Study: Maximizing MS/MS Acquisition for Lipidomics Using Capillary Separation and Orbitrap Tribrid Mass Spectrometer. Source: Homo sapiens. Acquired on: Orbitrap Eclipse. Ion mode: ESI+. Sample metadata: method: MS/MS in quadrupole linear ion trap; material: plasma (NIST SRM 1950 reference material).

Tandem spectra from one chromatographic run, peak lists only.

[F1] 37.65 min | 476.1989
88.1190 -- 26
142.0710 -- 100
149.1021 -- 20
167.0070 -- 33
223.0580 -- 36
224.1400 -- 20
224.9490 -- 24
225.9140 -- 24
226.9860 -- 36
239.9071 -- 25
241.0850 -- 23
242.0460 -- 21
297.0920 -- 19
298.1640 -- 27
301.0851 -- 26
302.0930 -- 27
372.0830 -- 60
461.4150 -- 32

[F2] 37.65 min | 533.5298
69.0350 -- 37
70.9650 -- 27
83.0081 -- 41
97.0950 -- 100
109.0470 -- 24
111.1470 -- 48
135.1601 -- 51
139.1090 -- 24
149.0321 -- 52
167.1030 -- 42
191.1821 -- 41
209.2170 -- 32
219.1050 -- 99
221.0130 -- 47
225.0550 -- 55
237.1340 -- 38
239.0140 -- 68
299.1220 -- 25

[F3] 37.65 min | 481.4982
56.9240 -- 12
71.0480 -- 13
85.1210 -- 14
88.9130 -- 9
97.0421 -- 12
103.0910 -- 9
109.1061 -- 11
229.1600 -- 17
257.2361 -- 24
317.1120 -- 8
356.6501 -- 27
369.6730 -- 100
371.9300 -- 9
397.4040 -- 19
397.8180 -- 48
421.2461 -- 65
421.7040 -- 11
439.8311 -- 11

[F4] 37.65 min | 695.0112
72.9671 -- 15
90.9610 -- 12
149.0370 -- 43
167.0261 -- 32
221.1120 -- 96
225.0611 -- 100
226.9790 -- 18
239.0051 -- 100
280.9101 -- 17
294.9861 -- 41
295.3250 -- 33
299.0110 -- 85
313.1630 -- 11
369.2390 -- 69
471.8990 -- 10
514.0551 -- 11
528.9990 -- 12
555.9681 -- 34

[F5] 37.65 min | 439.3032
56.9921 -- 11
71.0480 -- 5
82.9460 -- 3
85.0510 -- 4
123.0740 -- 4
327.1420 -- 91
379.3911 -- 15
382.7600 -- 6
383.1290 -- 100
403.3531 -- 3
421.2320 -- 4

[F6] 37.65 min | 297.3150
57.0150 -- 35
69.0261 -- 16
71.0171 -- 14
73.0630 -- 31
81.0461 -- 25
83.1070 -- 14
85.0921 -- 12
91.0790 -- 25
93.0070 -- 14
95.0990 -- 18
97.0460 -- 13
225.0220 -- 52
225.9901 -- 21
227.1021 -- 100
229.0590 -- 14
279.1620 -- 13
280.8690 -- 9
283.0870 -- 23

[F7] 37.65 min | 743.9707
184.1301 -- 72
286.1851 -- 100
429.2910 -- 7
429.7780 -- 20
455.8070 -- 7
456.8450 -- 29
471.8930 -- 9
485.8820 -- 8
498.7170 -- 13
499.0201 -- 8
512.8531 -- 8
513.8790 -- 21
527.9351 -- 27
538.9310 -- 7
540.9120 -- 47
541.2860 -- 15
622.7531 -- 23
623.0981 -- 16

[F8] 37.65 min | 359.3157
55.0230 -- 16
55.9910 -- 4
56.9800 -- 18
68.9950 -- 5
71.0510 -- 9
73.0130 -- 8
81.0380 -- 16
83.0400 -- 6
85.0540 -- 9
94.9971 -- 13
96.9610 -- 6
99.9990 -- 100
135.0390 -- 5
226.0550 -- 10
269.3320 -- 5
270.1220 -- 40
285.0630 -- 7
341.2701 -- 25

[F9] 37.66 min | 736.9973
426.8740 -- 29
427.7960 -- 20
468.7300 -- 20
483.7211 -- 55
495.1660 -- 20
510.8460 -- 95
514.8021 -- 23
526.0491 -- 21
537.7360 -- 47
538.1750 -- 20
547.3300 -- 26
553.0950 -- 64
574.7000 -- 21
592.7690 -- 23
598.7250 -- 22
619.7450 -- 37
620.1400 -- 22
658.9901 -- 100

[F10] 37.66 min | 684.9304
91.1041 -- 15
148.9731 -- 11
239.0411 -- 11
299.0380 -- 16
300.0090 -- 12
340.9860 -- 15
342.1000 -- 13
354.9431 -- 24
355.3690 -- 14
355.9571 -- 29
359.0060 -- 100
359.9790 -- 53
360.3480 -- 21
374.0141 -- 11
429.2170 -- 22
430.1310 -- 35
518.7860 -- 15
553.0830 -- 18

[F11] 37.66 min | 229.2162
54.9851 -- 12
57.0590 -- 8
66.9720 -- 5
69.0611 -- 21
80.9920 -- 5
83.0210 -- 10
88.0731 -- 7
95.1230 -- 7
97.0260 -- 7
100.1380 -- 100
100.9441 -- 4
105.0060 -- 7
108.0400 -- 15
109.0071 -- 8
151.0610 -- 13
158.9991 -- 6
183.0320 -- 5
211.0200 -- 5

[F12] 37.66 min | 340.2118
56.9430 -- 100
83.0500 -- 45
88.0220 -- 21
97.0840 -- 29
100.0900 -- 59
102.0650 -- 22
110.9610 -- 27
123.0780 -- 28
137.0241 -- 20
182.1510 -- 22
209.0980 -- 29
210.0060 -- 68
213.1461 -- 49
221.0751 -- 31
227.0840 -- 64
249.1650 -- 45
266.9460 -- 26
277.0291 -- 32
